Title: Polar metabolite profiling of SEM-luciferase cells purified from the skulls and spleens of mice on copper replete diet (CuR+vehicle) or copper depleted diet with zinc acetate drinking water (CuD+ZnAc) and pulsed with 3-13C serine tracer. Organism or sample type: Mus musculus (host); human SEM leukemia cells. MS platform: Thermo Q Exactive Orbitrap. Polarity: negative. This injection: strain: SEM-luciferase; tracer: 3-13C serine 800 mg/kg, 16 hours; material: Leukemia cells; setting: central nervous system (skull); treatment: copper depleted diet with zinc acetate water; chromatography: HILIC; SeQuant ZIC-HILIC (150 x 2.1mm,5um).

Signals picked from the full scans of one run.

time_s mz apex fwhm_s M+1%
757 312.037 5.7e6 18 13
765 128.036 7.5e6 18 -
771 543.954 5.6e6 16 25
772 189.004 1.8e7 14 7
774 347.027 1.6e7 18 15
777 128.036 7.5e6 6 -
788 128.036 7.0e6 9 -
792 106.996 5.0e6 24 -
794 127.004 6.9e6 26 5
801 129.020 5.1e6 16 -
807 106.996 4.8e6 18 -
815 128.036 6.9e6 13 -
817 320.063 3.0e7 12 13
817 302.053 1.2e7 12 12
817 289.021 5.7e6 15 12
825 135.030 4.6e6 144 -
825 129.020 4.5e6 144 -
825 106.996 4.2e6 9 -
829 128.036 6.8e6 6 -
835 106.996 3.8e6 14 -
838 128.036 6.5e6 12 -
840 347.027 5.0e6 19 13
847 128.036 6.5e6 8 -
852 106.996 3.7e6 14 -
861 106.996 3.9e6 7 -
862 128.036 6.5e6 63 -
862 147.030 4.0e6 38 -
873 106.996 3.8e6 39 -
908 147.030 3.7e6 15 -
909 213.982 1.0e7 34 7
918 106.996 3.7e6 8 -
920 410.961 7.1e7 21 16
920 94.981 1.1e7 156 -
920 128.036 6.1e6 8 -
945 128.036 6.0e6 32 -
958 128.036 6.1e6 7 -
968 363.978 5.2e6 20 14
970 128.036 6.0e6 41 -
970 135.030 4.2e6 40 -
996 94.981 1.0e7 9 -
1020 94.981 9.7e6 30 -
